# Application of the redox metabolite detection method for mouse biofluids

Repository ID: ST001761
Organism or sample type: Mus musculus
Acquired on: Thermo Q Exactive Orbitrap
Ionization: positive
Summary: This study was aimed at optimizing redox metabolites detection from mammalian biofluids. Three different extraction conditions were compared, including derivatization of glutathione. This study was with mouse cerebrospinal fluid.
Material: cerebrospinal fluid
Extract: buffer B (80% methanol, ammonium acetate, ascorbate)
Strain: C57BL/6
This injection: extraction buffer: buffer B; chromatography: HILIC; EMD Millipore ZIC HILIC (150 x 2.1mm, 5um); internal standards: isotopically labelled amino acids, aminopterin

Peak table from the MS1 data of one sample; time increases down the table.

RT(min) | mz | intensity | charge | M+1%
8.64 | 291.252 | 2.2e4 | - | -
8.64 | 189.148 | 2.2e4 | - | -
8.64 | 384.119 | 2.0e4 | - | -
8.66 | 78.067 | 2.7e4 | - | -
8.66 | 137.096 | 1.8e4 | - | -
8.69 | 463.146 | 5.1e4 | - | -
8.69 | 107.065 | 4.5e4 | - | -
8.69 | 159.014 | 3.8e4 | - | -
8.69 | 308.028 | 2.0e4 | - | -
8.69 | 159.065 | 1.7e4 | - | -
8.69 | 312.362 | 1.6e4 | - | -
8.71 | 74.060 | 8.0e4 | - | -
8.71 | 169.040 | 5.0e4 | - | -
8.71 | 245.082 | 3.6e4 | - | -
8.71 | 351.158 | 3.2e4 | - | -
8.71 | 181.122 | 2.7e4 | - | -
8.71 | 186.983 | 2.6e4 | - | -
8.71 | 297.069 | 2.6e4 | - | -
8.71 | 111.117 | 2.5e4 | - | -
8.71 | 217.068 | 2.3e4 | - | -
8.71 | 278.268 | 2.2e4 | - | -
8.74 | 275.087 | 6.3e4 | - | -
8.74 | 251.070 | 2.2e4 | - | -
8.74 | 158.117 | 1.7e4 | - | -
8.76 | 406.985 | 3.5e4 | - | -
8.76 | 126.066 | 1.8e4 | - | -
8.76 | 172.141 | 1.6e4 | - | -
8.79 | 173.153 | 3.2e4 | - | -
8.79 | 203.143 | 2.4e4 | - | -
8.79 | 223.063 | 2.2e4 | - | -
8.79 | 169.170 | 2.2e4 | - | -
8.81 | 557.246 | 5.0e4 | - | -
8.81 | 205.056 | 4.7e4 | - | -
8.81 | 236.072 | 3.9e4 | - | -
8.81 | 202.960 | 3.3e4 | - | -
8.81 | 230.998 | 3.1e4 | - | -
8.81 | 233.063 | 3.1e4 | - | -
8.81 | 209.052 | 2.9e4 | - | -
8.81 | 167.092 | 2.8e4 | - | -
8.81 | 143.019 | 2.5e4 | - | -
